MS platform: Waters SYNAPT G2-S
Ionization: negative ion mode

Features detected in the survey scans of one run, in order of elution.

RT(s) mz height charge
622 189.039 5.0e2 -
622 435.207 3.0e2 -
622 198.947 2.8e2 -
622 141.924 2.8e2 -
622 283.110 2.6e2 -
623 205.966 1.1e3 -
623 862.591 2.8e2 -
623 381.169 2.7e2 -
623 379.270 2.2e2 -
623 228.978 2.1e2 -
624 251.134 2.5e2 -
625 183.950 6.2e2 -
626 109.933 4.4e2 -
628 423.190 7.8e2 1
628 657.343 5.1e2 -
628 385.164 2.7e2 -
628 228.980 2.3e2 -
628 904.577 2.2e2 -
629 144.923 5.9e2 -
629 171.957 2.7e2 -
629 201.859 2.2e2 -
629 205.087 2.1e2 -
630 862.598 5.6e2 1
630 135.971 3.0e2 -
630 793.407 2.7e2 -
631 838.578 3.0e2 -
632 557.007 5.6e2 -
632 180.955 3.1e2 -
632 222.841 2.9e2 -
632 349.002 2.7e2 -
633 333.006 3.4e2 -
633 211.966 2.4e2 -
634 369.301 2.3e2 -
635 153.019 4.1e2 -
635 327.127 2.6e2 -
635 904.567 2.6e2 -
636 836.582 3.2e3 -
636 131.035 3.5e2 -
636 936.508 2.5e2 -
637 157.051 2.9e2 -
637 280.973 2.7e2 -
637 112.986 2.2e2 -
639 283.264 1.6e3 -
639 381.195 8.0e2 -
640 874.618 2.4e2 1
641 837.585 1.7e3 1
641 309.102 5.8e2 -
641 776.556 4.3e2 -
641 280.976 3.2e2 -
641 908.515 3.0e2 -
642 356.161 4.5e2 -
643 874.610 3.0e2 -
646 557.010 3.0e2 -
647 437.205 4.3e2 -
647 134.036 2.4e2 -
647 349.109 2.3e2 -
647 438.956 2.3e2 -
648 405.064 3.5e2 -
648 387.137 3.0e2 -
648 377.245 2.1e2 -
650 333.136 1.2e3 1
650 371.163 7.1e2 -
650 467.285 4.3e2 -
650 112.985 3.6e2 -
650 405.067 3.6e2 -
650 383.317 3.4e2 -
650 353.143 3.3e2 -
650 283.988 3.1e2 -
650 367.358 3.0e2 -
650 193.086 2.7e2 -
650 350.124 2.2e2 -
650 124.944 2.1e2 -
651 365.074 4.7e2 -
651 341.142 2.9e2 -
651 409.237 2.3e2 -
652 379.159 2.4e2 -
652 529.067 2.2e2 -
653 178.050 2.4e2 -
654 125.928 3.7e2 -
655 333.007 3.3e2 -
655 228.979 3.0e2 -
655 776.565 2.8e2 -
656 168.003 3.1e2 -
656 667.520 2.2e2 -
657 141.939 2.7e2 -
658 206.963 3.8e2 -
658 317.175 2.1e2 -
659 383.192 5.7e2 -
659 205.013 3.0e2 -
661 422.983 3.1e2 -
662 204.980 2.5e2 -
663 199.997 7.1e2 -
663 327.125 2.3e2 -
666 135.970 2.5e2 -
666 204.030 2.2e2 -
667 525.039 3.2e2 -
668 421.229 2.1e2 -
669 319.159 9.0e2 -
669 377.162 6.7e2 -
669 545.319 2.9e2 -
